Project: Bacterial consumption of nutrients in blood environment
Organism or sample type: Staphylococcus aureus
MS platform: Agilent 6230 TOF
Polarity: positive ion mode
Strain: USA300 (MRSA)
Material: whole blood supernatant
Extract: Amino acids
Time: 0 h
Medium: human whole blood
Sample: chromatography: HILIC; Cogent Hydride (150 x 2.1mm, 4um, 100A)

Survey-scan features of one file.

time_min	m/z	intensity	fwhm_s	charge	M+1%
0.98	444.409	1.8e4	7	-	-
0.98	270.108	1.6e4	28	-	-
0.98	586.487	1.5e4	5	-	-
0.98	584.476	1.4e4	9	-	-
0.98	572.473	1.4e4	7	-	-
0.99	389.273	4.5e4	9	-	-
0.99	509.391	4.0e4	8	-	-
0.99	536.414	3.7e4	10	-	-
0.99	457.331	3.4e4	11	-	-
0.99	459.344	3.3e4	5	-	-
0.99	311.109	3.1e4	8	-	-
0.99	475.355	2.6e4	8	-	-
0.99	292.078	2.6e4	8	-	-
0.99	482.391	2.5e4	10	-	-
0.99	409.365	1.9e4	8	-	-
0.99	164.091	1.8e4	9	-	-
0.99	532.392	1.8e4	10	-	-
0.99	761.430	1.4e4	6	-	-
1.01	461.344	4.6e4	9	-	-
1.01	559.398	4.3e4	10	-	-
1.01	335.227	4.2e4	12	-	-
1.01	259.199	2.8e4	10	-	-
1.01	479.362	2.4e4	5	-	-
1.01	504.340	2.3e4	10	-	-
1.01	637.317	1.8e4	7	-	-
1.01	504.408	1.5e4	6	-	-
1.01	462.329	1.4e4	4	-	-
1.03	451.375	4.6e4	7	1	39
1.03	463.350	4.2e4	10	-	-
1.03	631.450	3.9e4	10	1	42
1.03	515.393	3.3e4	6	-	-
1.03	549.436	3.2e4	4	1	47
1.03	543.414	3.0e4	8	1	41
1.03	477.371	3.0e4	9	-	-
1.03	571.472	2.6e4	9	-	-
1.03	261.204	2.6e4	9	-	-
1.03	587.439	2.3e4	9	-	-
1.03	305.249	2.2e4	7	-	-
1.03	605.451	2.0e4	9	-	-
1.03	484.392	2.0e4	9	-	-
1.03	542.438	2.0e4	7	-	-
1.03	629.447	1.9e4	8	-	-
1.03	513.385	1.9e4	6	-	-
1.03	510.401	1.7e4	7	-	-
1.03	512.411	1.6e4	6	-	-
1.03	502.391	1.6e4	5	-	-
1.03	647.463	1.5e4	8	-	-
1.03	703.491	1.5e4	7	-	-
1.03	433.336	1.4e4	4	-	-
1.03	311.223	1.4e4	5	-	-
1.03	480.371	1.3e4	4	-	-
1.03	476.351	1.3e4	6	-	-
1.03	514.382	1.2e4	7	-	-
1.03	316.259	1.1e4	7	-	-
1.04	283.274	3.8e4	7	-	-
1.04	644.451	3.7e4	7	1	59
1.04	599.487	3.4e4	7	-	-
1.04	481.362	3.3e4	6	-	-
1.04	529.396	2.9e4	6	-	-
1.04	485.366	2.9e4	6	-	-
1.04	439.360	2.6e4	7	-	-
1.04	225.188	2.6e4	10	-	-
1.04	994.739	2.6e4	5	-	-
1.04	607.454	2.4e4	7	-	-
1.04	223.169	2.2e4	6	-	-
1.04	581.490	2.1e4	8	-	-
1.04	419.326	2.1e4	7	-	-
1.04	992.726	1.8e4	4	-	-
1.04	657.522	1.8e4	5	-	-
1.04	649.459	1.7e4	9	-	-
1.04	322.276	1.4e4	8	-	-
1.04	498.388	1.3e4	4	-	-
1.06	405.264	4.8e4	8	-	-
1.06	531.383	4.5e4	11	-	-
1.06	819.524	3.5e4	10	1	58
1.06	319.272	2.9e4	4	-	-
1.06	528.418	2.8e4	10	-	-
1.06	602.476	1.8e4	11	-	-
1.06	738.430	1.7e4	4	-	-
1.06	646.463	1.5e4	6	-	-
1.08	405.207	4.4e4	8	-	-
1.08	385.159	3.5e4	8	-	-
1.08	380.206	3.4e4	9	-	-
1.08	601.477	2.6e4	17	-	-
1.08	599.293	1.9e4	9	-	-
1.08	721.494	1.8e4	12	-	-
1.08	223.201	1.4e4	8	-	-
1.08	336.233	1.3e4	8	-	-
1.09	236.137	2.8e4	5	-	-
1.09	291.215	2.2e4	9	-	-
1.09	337.220	2.1e4	10	-	-
1.09	333.298	2.0e4	7	-	-
1.09	239.235	1.5e4	6	-	-
1.11	217.184	5.0e4	9	-	-
1.11	280.263	4.2e4	9	-	-
1.11	111.116	3.1e4	6	-	-
1.11	289.259	2.3e4	5	-	-
1.11	311.312	2.2e4	8	-	-
1.11	140.116	2.0e4	4	-	-
1.11	258.212	1.9e4	9	-	-
1.13	351.219	4.6e4	7	-	-
1.13	135.107	3.0e4	12	-	-
1.13	531.228	2.7e4	4	-	-
1.13	728.482	2.7e4	5	-	-
1.13	396.325	2.6e4	6	-	-
1.13	352.324	2.4e4	4	-	-
1.13	526.272	2.1e4	7	-	-
1.13	165.147	1.9e4	7	-	-
1.14	355.284	5.0e4	11	-	-
1.14	349.263	3.4e4	6	-	-
1.14	230.180	2.8e4	8	-	-
1.14	127.111	2.4e4	21	-	-
1.16	350.321	3.9e4	8	-	-
1.16	507.230	3.1e4	6	-	-
1.16	381.203	1.7e4	7	-	-
1.16	669.359	1.5e4	4	-	-
1.16	434.325	1.4e4	8	-	-
1.18	430.226	4.7e4	9	-	-
1.18	452.192	4.6e4	7	-	-
1.18	655.252	4.1e4	5	-	-
1.18	322.084	4.0e4	7	-	-
1.18	349.172	3.2e4	12	-	-
1.18	362.255	3.0e4	6	-	-
1.18	687.289	2.9e4	6	-	-
1.18	482.405	2.5e4	10	-	-
1.18	526.429	2.4e4	18	-	-
1.18	448.281	2.3e4	7	-	-
1.18	305.169	2.1e4	14	-	-
1.18	879.289	1.3e4	7	-	-
1.18	462.216	1.2e4	23	-	-
1.19	81.988	4.2e4	17	-	-
1.19	756.270	2.5e4	6	-	-
1.19	641.241	2.4e4	4	-	-
1.19	344.068	2.3e4	6	-	-
1.19	539.329	1.8e4	6	-	-
1.19	150.125	1.8e4	8	-	-
1.19	624.338	1.7e4	40	-	-
1.19	541.247	1.7e4	9	-	-
1.19	673.314	1.6e4	7	-	-
1.19	481.243	1.4e4	5	-	-
1.19	671.254	1.4e4	4	-	-
1.19	824.225	1.3e4	7	-	-
1.21	166.093	3.1e4	9	-	-
1.21	189.206	3.0e4	9	-	-
1.21	99.004	2.8e4	16	-	-
1.21	108.042	2.0e4	12	-	-
1.21	110.059	1.5e4	16	-	-
1.21	308.140	1.5e4	15	-	-
1.21	323.169	1.4e4	9	-	-
1.21	561.248	1.3e4	7	-	-
1.23	538.344	4.1e4	4	-	-
1.23	108.082	2.8e4	32	-	-
1.23	87.088	2.5e4	35	-	-
1.23	201.048	2.0e4	7	-	-
1.23	358.984	1.9e4	12	-	-
1.23	528.409	1.5e4	33	-	-
1.23	151.093	1.3e4	6	-	-
1.24	197.118	3.3e4	13	-	-
1.24	144.984	2.5e4	10	-	-
1.24	350.329	2.3e4	32	-	-
1.24	701.398	2.1e4	16	-	-
1.24	458.385	1.8e4	18	-	-
1.24	322.188	1.7e4	9	-	-
1.24	140.032	1.3e4	14	-	-
1.24	360.983	1.3e4	4	-	-
1.26	278.215	4.5e4	19	-	-
1.26	664.332	4.4e4	8	1	42
1.26	726.462	3.5e4	16	1	60
1.26	181.107	3.1e4	8	-	-
1.26	210.116	3.1e4	10	-	-
1.26	685.435	3.0e4	8	1	49
1.26	410.190	2.6e4	5	-	-
1.26	736.415	2.1e4	4	-	-
1.26	168.121	1.8e4	6	-	-
1.26	195.121	1.7e4	12	-	-
1.26	459.258	1.7e4	5	-	-
1.26	421.241	1.6e4	8	-	-
1.26	556.280	1.4e4	7	-	-
1.26	823.303	1.3e4	8	-	-
1.26	182.119	1.1e4	5	-	-
1.28	175.110	4.8e4	5	-	-
1.28	670.257	4.6e4	7	-	-
1.28	155.052	4.3e4	17	-	-
1.28	312.234	3.2e4	3	-	-
1.28	192.067	3.2e4	7	-	-
1.28	145.123	3.1e4	18	-	-
1.28	293.150	2.0e4	7	-	-
1.28	319.147	1.8e4	6	-	-
1.28	533.273	1.7e4	5	-	-
1.28	517.364	1.7e4	6	-	-
1.28	474.135	1.5e4	4	-	-
1.28	90.088	1.5e4	35	-	-
1.28	519.252	1.4e4	7	-	-
1.28	169.091	1.3e4	8	-	-
1.28	111.049	1.2e4	4	-	-
1.29	538.368	4.0e4	6	-	-
1.29	447.356	4.0e4	5	-	-
1.29	195.080	2.4e4	8	-	-
1.29	412.184	2.2e4	5	-	-
1.29	611.318	2.1e4	8	-	-
1.29	356.218	2.0e4	9	-	-
1.29	541.237	1.7e4	7	-	-
1.29	488.138	1.7e4	6	-	-
1.29	622.288	1.2e4	6	-	-
1.29	660.313	1.2e4	30	-	-
1.29	126.102	1.2e4	15	-	-
1.31	378.201	4.4e4	13	1	38
1.31	109.101	2.2e4	19	-	-
1.31	793.336	2.0e4	14	-	-
1.31	346.146	1.8e4	9	-	-
1.31	386.216	1.3e4	6	-	-
1.33	466.324	3.4e4	10	-	-
1.33	277.123	3.3e4	7	-	-
1.33	553.375	2.9e4	20	-	-
1.33	644.565	2.8e4	17	1	49
1.33	792.343	2.4e4	6	-	-
1.33	113.099	2.2e4	17	-	-
1.33	475.174	2.2e4	7	-	-
1.33	457.146	2.0e4	5	-	-
1.33	285.157	1.5e4	6	-	-
1.33	515.419	1.5e4	16	-	-
1.33	443.224	1.3e4	10	-	-
1.33	580.302	1.0e4	6	-	-
1.34	485.252	2.7e4	8	-	-
1.34	435.218	2.2e4	8	-	-
1.34	449.218	1.8e4	6	-	-
1.34	322.184	1.6e4	12	-	-
1.36	523.210	4.6e4	8	1	27
1.36	364.190	4.6e4	7	1	32
1.36	769.353	4.5e4	6	1	56
1.36	342.208	4.4e4	6	-	-
1.36	501.219	3.1e4	9	-	-
1.36	372.181	3.1e4	7	-	-
1.36	372.290	1.5e4	9	-	-
1.36	1085.469	8.3e3	9	-	-
1.38	645.323	3.2e4	6	-	-
1.38	331.210	2.8e4	5	-	-
1.38	493.234	2.8e4	7	-	-
1.38	451.191	2.1e4	6	-	-
1.38	218.106	2.0e4	15	-	-
1.38	115.115	2.0e4	6	-	-
1.38	187.222	1.7e4	6	-	-
1.38	299.087	1.6e4	4	-	-
1.38	204.123	1.4e4	4	-	-
1.38	661.304	1.4e4	6	-	-
1.38	274.164	9.5e3	5	-	-
1.39	328.185	2.1e4	4	-	-
1.39	457.232	1.7e4	15	-	-
1.39	880.644	1.7e4	4	-	-
1.39	358.272	1.5e4	4	-	-
1.41	185.131	1.7e4	14	-	-
1.41	336.162	1.3e4	5	-	-
1.41	166.104	1.1e4	5	-	-
1.41	558.291	1.0e4	4	-	-
1.41	616.490	8.2e3	5	-	-
1.43	314.176	1.8e4	18	-	-
1.43	98.095	9.9e3	11	-	-
1.43	536.304	9.4e3	7	-	-
1.44	228.199	2.8e4	12	-	-
1.44	90.059	2.2e4	17	-	-
1.44	354.131	1.7e4	9	-	-
1.44	461.178	1.1e4	6	-	-
1.46	537.538	4.9e4	8	1	39
1.46	666.689	4.4e4	10	1	45
1.46	269.105	3.8e4	14	-	-
1.46	279.162	2.9e4	10	-	-
1.46	559.519	2.8e4	24	1	42
1.46	406.331	2.1e4	26	1	41
1.46	565.573	1.7e4	9	-	-
1.46	513.500	1.4e4	26	-	-
1.46	280.265	1.4e4	12	-	-
1.46	259.186	1.3e4	5	-	-
1.46	336.323	1.3e4	17	-	-
1.46	385.351	1.2e4	12	-	-
1.46	342.337	1.2e4	7	-	-
1.48	259.097	5.1e4	12	-	-
1.48	245.081	4.4e4	9	-	-
1.48	199.181	2.7e4	24	-	-
1.48	159.082	2.1e4	4	-	-
1.48	216.197	2.0e4	10	-	-
1.48	694.721	1.5e4	9	-	-
1.48	587.549	1.1e4	11	-	-
1.48	421.355	9.0e3	5	-	-
1.48	503.342	8.0e3	8	-	-
1.48	228.265	7.9e3	7	-	-
1.49	55.052	4.3e4	25	-	-
1.49	399.311	3.3e4	15	-	-
1.49	589.457	2.7e4	32	-	-
1.49	531.393	2.1e4	6	-	-
1.49	152.143	2.0e4	12	-	-
1.49	76.046	1.7e4	23	-	-
1.49	218.156	1.7e4	5	-	-
1.49	317.148	1.5e4	9	-	-
1.49	385.295	1.4e4	22	-	-
1.49	305.168	1.4e4	12	-	-
1.49	277.128	1.4e4	9	-	-
1.49	175.170	1.3e4	6	-	-
1.49	159.154	1.1e4	4	-	-
1.49	501.376	1.0e4	16	-	-
1.49	190.055	1.0e4	8	-	-
1.49	228.112	9.2e3	5	-	-
1.51	163.130	3.9e4	14	-	-
1.51	487.362	2.9e4	23	-	-
1.51	584.268	2.1e4	8	-	-
1.51	472.114	1.6e4	18	-	-
1.51	156.138	1.5e4	15	-	-
1.51	570.459	1.5e4	4	-	-
1.51	473.347	1.4e4	15	-	-
1.51	241.093	1.4e4	6	-	-
1.51	104.101	1.4e4	14	-	-
1.51	466.330	1.4e4	7	-	-
1.51	128.106	1.3e4	22	-	-
1.51	416.050	1.2e4	19	-	-
1.51	561.397	1.2e4	14	-	-
1.51	506.364	1.0e4	15	-	-
1.51	285.107	9.9e3	6	-	-
1.51	310.315	8.4e3	9	-	-
1.51	425.215	8.2e3	9	-	-
1.53	269.189	4.2e4	17	-	-
1.53	389.255	3.7e4	6	-	-
1.53	270.318	2.4e4	12	-	-
1.53	447.301	2.3e4	4	-	-
1.53	302.183	2.3e4	5	-	-
1.53	486.115	2.1e4	12	1	42
1.53	619.438	1.5e4	9	-	-
1.53	255.100	1.5e4	7	-	-
1.53	445.085	1.5e4	10	-	-
1.53	140.076	1.1e4	7	-	-
1.53	187.071	9.2e3	5	-	-
1.53	547.369	8.6e3	10	-	-
1.54	110.096	4.2e4	7	-	-
1.54	331.214	4.2e4	5	-	-
1.54	179.094	3.6e4	6	-	-
1.54	252.176	3.5e4	17	-	-
1.54	251.188	2.8e4	11	-	-
1.54	179.161	2.5e4	26	-	-
1.54	182.191	2.5e4	14	-	-
1.54	298.344	2.4e4	6	-	-
1.54	339.211	2.2e4	18	-	-
1.54	452.378	2.1e4	4	-	-
1.54	454.388	2.0e4	5	-	-
1.54	430.386	1.9e4	6	-	-
1.54	228.269	1.8e4	7	-	-
1.54	204.100	1.6e4	10	-	-
1.54	372.188	1.6e4	5	-	-
1.54	202.113	1.6e4	18	-	-
1.54	274.170	1.4e4	7	-	-
1.54	210.116	1.4e4	4	-	-
1.54	390.254	1.4e4	4	-	-
1.54	583.263	1.3e4	4	-	-
1.54	645.322	1.3e4	11	-	-
1.54	322.181	1.2e4	6	-	-
1.54	166.108	1.2e4	13	-	-
1.54	418.367	1.1e4	4	-	-
1.54	350.168	8.5e3	4	-	-
1.56	230.250	3.1e4	8	-	-
1.56	242.286	2.6e4	10	-	-
1.56	312.365	2.6e4	7	-	-
1.56	200.238	2.3e4	9	-	-
1.56	314.307	2.2e4	17	-	-
1.56	300.294	2.1e4	8	-	-
1.56	351.350	1.7e4	10	-	-
1.56	358.169	1.7e4	4	-	-
1.56	514.302	1.6e4	6	-	-
1.56	429.213	1.5e4	7	-	-
1.56	501.224	1.3e4	4	-	-
1.56	269.253	1.3e4	9	-	-
1.56	472.271	1.2e4	9	-	-
1.56	493.021	1.1e4	10	-	-
1.56	341.245	1.1e4	9	-	-
1.56	157.168	9.8e3	11	-	-
1.56	174.183	9.2e3	12	-	-
1.56	277.255	8.8e3	4	-	-
1.58	214.255	4.9e4	12	-	-
1.58	287.229	4.3e4	8	-	-
1.58	354.987	3.3e4	12	-	-
1.58	398.329	3.3e4	7	-	-
1.58	215.132	2.9e4	5	-	-
1.58	267.259	2.8e4	12	-	-
1.58	150.128	2.7e4	29	-	-
1.58	288.289	2.6e4	8	-	-
1.58	165.145	2.5e4	20	-	-
1.58	181.143	2.3e4	18	-	-
1.58	53.003	2.0e4	26	-	-
1.58	288.174	2.0e4	4	-	-
1.58	308.133	1.9e4	10	-	-
1.58	158.100	1.6e4	12	-	-
1.58	144.173	1.5e4	14	-	-
1.58	451.195	1.2e4	7	-	-
1.58	207.173	1.2e4	8	-	-
1.58	235.207	1.1e4	10	-	-
1.58	430.050	1.0e4	6	-	-
1.58	58.006	1.0e4	18	-	-
1.58	98.091	9.6e3	4	-	-
1.58	327.212	9.0e3	7	-	-
1.59	177.149	4.5e4	26	-	-
1.59	93.091	3.4e4	27	-	-
1.59	77.072	2.9e4	15	-	-
1.59	136.113	2.7e4	22	-	-
1.59	71.050	2.4e4	37	-	-
